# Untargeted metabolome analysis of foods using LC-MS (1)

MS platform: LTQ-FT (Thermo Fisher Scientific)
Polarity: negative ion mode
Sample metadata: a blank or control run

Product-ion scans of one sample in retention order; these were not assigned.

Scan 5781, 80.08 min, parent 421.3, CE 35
ProductMz,I
357.3,1000
403.3,795
325.3,505
375.0,448
377.3,291
343.4,205
321.2,139
353.0,115
361.2,82
415.3,71
269.3,69
386.3,63
153.2,51
335.4,49
339.4,49
383.4,47
347.0,44
375.8,40
247.1,37
405.1,37
341.4,30
404.2,26
294.2,25
314.9,23
283.8,22
224.2,21
317.7,21
267.1,20

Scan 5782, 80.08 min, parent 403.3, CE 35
ProductMz,I
385.1,1000
357.2,531
339.3,315
359.1,233
368.1,83
289.0,70
369.1,65
201.2,61
153.0,52
309.4,46
241.4,44
371.4,40
386.1,40
215.3,39
345.6,38
354.9,35
360.1,31
357.8,31
375.5,31
365.5,23
297.2,23
247.2,21

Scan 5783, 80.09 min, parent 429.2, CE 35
ProductMz,I
339.3,1000
411.3,893
325.3,464
384.7,368
267.1,299
323.1,295
383.0,283
393.3,282
341.4,264
394.1,248
263.4,247
328.6,247
403.1,227
313.2,198
383.6,190
321.2,182
355.5,177
255.1,175
211.3,162
385.7,146
412.0,144
361.1,144
405.7,125
408.6,123
429.1,107
397.3,104
410.6,102
337.5,97

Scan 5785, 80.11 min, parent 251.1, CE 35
ProductMz,I
251.1,1000
209.3,410
207.2,395
223.2,217
236.1,167
235.3,149
214.9,124
231.1,122
195.2,101
207.9,99
109.0,98
206.1,93
141.2,69
179.2,68
193.3,64
160.7,58
205.4,57
221.3,54
183.2,52
233.2,47
190.9,43
201.1,35
181.0,33
163.0,30
153.2,30
110.9,29
134.9,27
108.0,27

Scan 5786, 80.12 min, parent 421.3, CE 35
ProductMz,I
403.3,1000
357.2,810
375.2,497
339.3,385
325.3,254
385.2,116
393.4,114
404.0,91
357.8,83
359.2,77
341.3,69
405.8,54
335.5,53
343.3,52
174.8,51
305.1,51
353.3,45
375.9,41
277.4,34
405.0,33
348.9,31
191.8,31
371.1,30
377.3,30
363.4,29
293.4,23
313.1,22
222.2,21

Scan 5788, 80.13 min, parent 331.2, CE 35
ProductMz,I
313.3,1000
285.1,45
287.0,40
269.4,32
303.3,32
268.2,29
295.2,25
315.0,22
271.3,21

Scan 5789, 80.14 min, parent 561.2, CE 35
ProductMz,I
514.5,1000
516.7,685
515.3,632
353.4,295
329.2,229
543.2,224
447.5,195
498.4,176
338.2,166
544.8,143
547.3,136
525.3,131
489.1,128
255.2,121
442.4,119
390.6,114
518.2,113
413.4,113
473.3,109
533.8,108
213.3,94
418.5,91
231.0,82
429.4,82
487.2,71
478.3,67
506.2,64
437.1,62

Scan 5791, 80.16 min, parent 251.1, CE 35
ProductMz,I
251.2,1000
209.3,501
223.3,354
233.1,275
207.1,188
208.1,181
206.2,154
232.2,119
222.0,114
183.0,61
234.2,58
215.9,48
99.1,48
157.0,48
179.2,41
214.9,35
94.8,30
213.3,27
235.4,27
155.1,25
195.3,25
84.9,20
193.0,18
236.2,15
160.6,15

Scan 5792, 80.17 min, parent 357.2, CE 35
ProductMz,I
339.3,1000
341.4,120
323.4,94
283.3,28
285.2,26
243.3,24
271.4,22
297.3,21

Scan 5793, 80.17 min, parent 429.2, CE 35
ProductMz,I
339.3,1000
383.5,779
385.7,778
410.9,661
402.1,599
413.3,588
411.5,488
384.5,424
321.5,421
320.3,389
393.3,350
325.4,336
399.5,321
357.4,302
347.1,264
273.1,235
255.5,227
419.6,208
341.2,208
283.4,203
374.5,203
364.9,197
287.5,196
313.4,194
371.1,187
326.2,161
327.5,155
340.3,152

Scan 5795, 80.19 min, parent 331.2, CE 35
ProductMz,I
313.2,1000
295.6,30
287.2,21

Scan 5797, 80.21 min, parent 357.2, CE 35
ProductMz,I
339.3,1000
341.2,149
323.3,77
285.2,38
297.4,28
299.5,27
229.1,27
313.3,25
321.4,22
263.4,22
315.4,22
283.3,21

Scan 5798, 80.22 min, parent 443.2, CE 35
ProductMz,I
397.2,1000
353.4,750
387.5,462
425.3,390
424.6,362
313.3,357
399.4,306
398.1,294
380.2,284
335.4,279
319.2,266
179.1,242
412.5,241
371.4,230
396.2,227
197.1,223
407.2,219
415.3,206
400.1,196
259.2,187
155.0,167
339.4,146
390.7,129
389.4,126
185.0,124
227.3,113
255.6,110
271.3,103

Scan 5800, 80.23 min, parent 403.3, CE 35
ProductMz,I
385.0,1000
357.2,705
339.5,607
385.7,429
387.4,184
359.9,157
205.1,139
127.3,117
255.3,101
367.1,92
317.1,90
338.9,90
276.9,78
359.1,75
285.4,72
180.2,65
323.4,56
243.0,55
153.1,53
247.3,53
368.2,53
335.1,51
293.1,50
343.1,49
312.9,47
303.2,46
297.5,41
219.3,38

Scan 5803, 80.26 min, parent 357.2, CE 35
ProductMz,I
339.3,1000
341.3,106
323.3,87
271.2,50
313.2,42
243.1,33
315.4,31
311.2,28
215.1,28
285.3,21

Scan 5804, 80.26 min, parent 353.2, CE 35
ProductMz,I
335.3,1000
337.2,203
259.2,161
309.3,55
317.1,37
325.4,23
295.2,22

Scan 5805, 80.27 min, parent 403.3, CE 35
ProductMz,I
385.3,1000
357.2,501
339.2,337
387.3,121
317.4,110
359.5,98
358.1,90
331.5,65
323.2,65
367.5,64
353.3,62
349.3,55
319.4,52
346.8,44
371.3,44
307.2,43
261.2,39
204.9,38
161.1,36
241.2,35
311.2,34
341.4,33
360.9,33
343.4,32
150.9,31
355.1,30
377.9,29
153.3,27

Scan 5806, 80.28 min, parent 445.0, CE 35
ProductMz,I
381.0,1000
426.3,130
399.3,106
427.3,81
436.3,60
373.2,44
385.4,39
387.2,38
181.2,37
301.0,35
330.3,33
409.1,32
401.4,30
377.3,25
237.1,24
279.5,24
400.5,23
333.0,22
355.4,22
408.1,22
384.8,20

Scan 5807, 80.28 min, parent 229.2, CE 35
ProductMz,I
211.1,1000
185.0,441
183.1,426
167.2,306
209.2,250
213.0,218
74.7,152
169.2,88
202.2,59
191.2,55
212.1,47
137.1,46
197.3,43
93.1,36
81.2,34
145.2,28
98.8,27
128.9,25
193.3,25

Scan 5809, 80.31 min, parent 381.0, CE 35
ProductMz,I
363.3,1000
231.0,792
168.9,654
362.1,487
118.9,445
319.5,307
336.6,274
345.2,254
335.4,200
334.8,175
340.7,168
344.3,139
219.2,135
318.4,127
351.2,127
209.8,108
333.3,101
279.9,99
364.0,98
296.2,94
310.2,86
312.9,81
361.1,78
283.0,75
207.3,74
381.1,55
295.3,52
323.0,51

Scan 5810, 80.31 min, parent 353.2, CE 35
ProductMz,I
335.3,1000
337.3,241
259.2,197
307.2,50
309.2,40
241.3,29
257.1,27
211.1,26
317.3,25
283.2,24
168.9,23

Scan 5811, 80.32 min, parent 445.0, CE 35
ProductMz,I
381.1,1000
427.2,51
398.3,42
401.0,42
408.7,39
401.7,26
416.7,24
353.3,22
399.2,21
428.3,20

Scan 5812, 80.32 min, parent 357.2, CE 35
ProductMz,I
341.3,1000
343.3,66
315.3,36
342.1,31

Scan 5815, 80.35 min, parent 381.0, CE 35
ProductMz,I
363.2,1000
318.4,466
337.2,464
381.1,424
300.8,406
169.0,402
362.2,309
231.0,292
319.1,264
281.0,249
271.3,242
293.0,235
118.9,219
283.1,180
336.3,177
345.2,167
353.4,92
333.2,86
311.2,80
280.1,77
295.3,73
287.2,65
226.1,60
312.1,58
269.5,57
262.0,55
351.3,54
211.1,51

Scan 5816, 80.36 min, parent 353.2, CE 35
ProductMz,I
335.3,1000
337.3,238
259.3,221
317.3,70
309.2,55
285.4,43
241.3,37
336.4,32
269.1,30
297.2,30
311.2,25
183.0,23

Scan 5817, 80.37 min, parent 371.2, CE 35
ProductMz,I
353.3,1000
327.1,70
325.1,47
335.3,46
355.3,33
269.5,31
371.1,28
313.4,26
229.2,24
354.7,22
284.9,22
223.0,21

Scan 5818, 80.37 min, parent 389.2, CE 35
ProductMz,I
371.4,1000
343.2,172
219.1,148
353.4,126
372.4,121
200.8,99
191.1,94
345.0,80
187.2,78
373.2,67
159.1,65
234.0,65
329.2,55
203.3,53
205.0,46
339.1,44
355.4,44
185.2,41
297.1,36
243.3,35
275.1,34
346.0,31
294.2,26
356.8,26
335.2,26
171.1,25
173.2,24
389.3,23

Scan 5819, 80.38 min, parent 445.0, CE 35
ProductMz,I
381.0,1000
400.7,56
398.6,54
399.5,53
354.3,53
426.3,47
427.2,44
401.5,44
337.4,32
389.4,30
278.4,25
429.2,25

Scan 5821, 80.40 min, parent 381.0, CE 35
ProductMz,I
363.1,1000
169.0,729
119.0,651
337.4,641
336.3,403
231.0,345
339.4,234
362.1,195
360.1,151
365.3,151
335.4,151
262.0,145
183.1,128
318.7,123
312.9,121
323.3,118
353.3,118
249.0,97
381.1,96
361.1,95
313.6,85
365.9,83
345.4,80
352.0,77
253.4,75
235.4,73
341.3,72
265.1,60

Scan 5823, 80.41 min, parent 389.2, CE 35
ProductMz,I
371.3,1000
353.3,258
372.3,149
205.2,91
199.2,74
173.0,73
373.2,54
185.2,47
219.0,47
332.4,36
171.3,36
343.2,33
212.9,32
299.0,31
216.8,30
271.3,30
329.0,28
195.0,26
335.2,26
201.1,25
374.1,24

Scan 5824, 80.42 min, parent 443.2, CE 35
ProductMz,I
425.4,1000
399.0,628
397.5,517
399.7,339
337.5,277
380.5,249
414.4,248
353.3,244
369.2,223
407.2,194
405.2,192
386.9,171
406.5,157
295.3,150
389.5,135
355.3,133
160.7,128
329.6,122
412.2,113
307.4,111
297.3,108
335.2,105
382.5,95
323.0,83
303.3,81
231.0,80
343.1,80
411.3,78

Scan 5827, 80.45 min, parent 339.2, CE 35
ProductMz,I
321.3,1000
323.4,163
322.0,66
183.1,55
295.1,46
271.4,36

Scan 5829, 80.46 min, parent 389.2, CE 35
ProductMz,I
371.3,1000
170.9,225
343.1,217
372.5,200
353.3,194
293.1,192
370.6,187
205.3,119
373.8,109
345.0,106
355.2,92
219.2,81
191.1,80
327.3,79
187.1,77
329.4,63
158.9,60
143.2,43
271.3,43
295.3,42
335.4,39
156.9,39
346.0,36
275.2,36
199.2,35
176.8,27
168.9,26
227.3,25

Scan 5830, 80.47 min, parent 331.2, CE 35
ProductMz,I
313.3,1000
285.1,54
287.2,21
315.3,21

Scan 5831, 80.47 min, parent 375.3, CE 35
ProductMz,I
357.4,1000
343.3,259
359.4,219
356.7,172
330.7,140
329.2,118
285.5,87
253.4,77
339.4,67
321.3,65
181.2,62
316.9,51
141.0,49
352.7,47
331.4,46
315.4,44
341.5,40
332.3,37
159.2,37
313.1,36
314.7,36
311.4,36
340.1,33
306.9,31
325.3,31
320.2,30
329.8,29
139.0,27

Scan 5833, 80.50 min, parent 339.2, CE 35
ProductMz,I
321.3,1000
323.2,146
295.3,87
183.0,53
322.1,27

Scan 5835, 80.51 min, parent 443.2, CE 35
ProductMz,I
425.1,1000
387.3,550
355.4,417
335.5,400
338.2,367
327.4,361
399.1,288
353.2,254
425.8,246
213.3,184
424.4,181
293.3,178
337.2,176
277.4,172
291.0,169
263.3,167
339.3,141
395.1,134
179.1,133
399.8,127
441.3,124
165.7,116
428.9,108
408.1,100
381.4,98
401.0,98
389.2,96
369.3,90

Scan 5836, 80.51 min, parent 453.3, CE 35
ProductMz,I
407.3,1000
435.1,194
408.8,71
436.2,50
201.1,43
409.8,38
439.6,25
417.2,23
425.3,23

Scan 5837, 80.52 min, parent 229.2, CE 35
ProductMz,I
211.1,1000
184.9,538
213.1,276
209.2,262
183.2,238
167.3,173
92.7,152
193.1,116
142.9,104
199.2,93
155.0,85
130.1,79
145.1,77
111.0,69
151.2,67
98.9,64
200.1,50
181.3,40
212.2,34
73.0,31
74.8,29
138.9,28

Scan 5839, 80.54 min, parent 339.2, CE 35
ProductMz,I
321.3,1000
323.3,165
183.0,65
311.3,21
295.1,21

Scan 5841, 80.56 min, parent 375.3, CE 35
ProductMz,I
357.2,1000
331.3,187
329.2,136
343.4,93
359.0,75
315.0,68
339.1,56
291.3,55
297.0,51
288.8,50
298.3,50
293.1,49
185.1,47
187.4,47
366.0,46
213.4,41
317.1,36
217.0,33
272.8,30
341.4,30
247.3,27
161.0,25
238.1,25
338.2,22

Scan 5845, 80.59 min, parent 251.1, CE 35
ProductMz,I
251.1,1000
209.1,564
206.9,308
233.2,242
223.1,211
215.1,149
183.1,74
179.1,50
207.9,46
125.1,45
122.9,41
212.8,38
205.4,31
211.1,28
195.2,27
163.2,27
232.2,23
154.7,23
197.3,20
231.5,18
209.7,13
180.2,11

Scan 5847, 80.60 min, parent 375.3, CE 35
ProductMz,I
357.2,1000
343.2,327
359.6,115
329.3,114
330.8,75
339.3,68
358.0,60
337.5,59
307.2,55
275.3,54
317.0,51
341.6,42
173.2,34
295.2,31
313.3,29
303.1,28
315.3,26
331.5,26
239.3,25
133.6,25
243.4,25
234.7,24
262.8,23
310.9,20

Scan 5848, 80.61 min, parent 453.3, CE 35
ProductMz,I
407.4,1000
435.1,204
436.1,52
385.0,43
433.9,42
409.2,35
426.2,30
200.8,29
419.8,25
429.5,22
417.3,21
315.3,21

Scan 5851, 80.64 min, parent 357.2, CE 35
ProductMz,I
339.3,1000
341.3,190
323.4,140
297.4,49
311.1,33
229.2,32
285.2,28
257.4,27
271.3,21
283.3,20
201.2,20
313.2,20

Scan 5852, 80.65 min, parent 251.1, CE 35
ProductMz,I
251.2,1000
209.2,583
223.0,501
207.2,373
233.0,176
208.2,175
183.3,166
204.9,107
192.8,85
195.2,78
231.4,76
110.9,71
180.1,62
167.2,51
206.2,47
181.1,44
169.3,40
234.9,33
165.0,33
211.0,31
197.3,30
108.9,28
234.0,26
121.0,23
153.3,21
96.8,21
95.9,14

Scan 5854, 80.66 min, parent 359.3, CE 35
ProductMz,I
341.3,1000
343.3,124
342.4,25
313.2,21

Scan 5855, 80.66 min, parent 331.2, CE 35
ProductMz,I
313.3,1000
268.1,64
269.1,27
295.3,25

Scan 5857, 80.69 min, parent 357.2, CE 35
ProductMz,I
339.3,1000
341.3,151
323.3,71
297.3,37
313.2,37
257.2,31
285.2,30
229.3,29
243.2,25
321.2,24
311.2,24
215.1,23
299.3,20

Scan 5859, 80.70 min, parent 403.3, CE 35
ProductMz,I
385.3,1000
357.5,703
339.4,611
387.3,302
359.1,278
367.1,141
386.0,127
355.3,126
303.3,124
360.0,113
343.2,105
341.5,98
361.4,96
173.0,79
368.1,74
345.9,62
129.1,60
291.1,54
157.1,51
300.5,48
307.2,45
283.0,45
259.4,45
257.6,44
323.4,40
369.6,39
261.3,37
358.2,37

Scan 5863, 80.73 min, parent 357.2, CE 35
ProductMz,I
339.3,1000
323.2,108
341.3,93
313.2,45
285.3,41
297.2,34
299.3,28
271.2,24
315.6,21
321.2,21
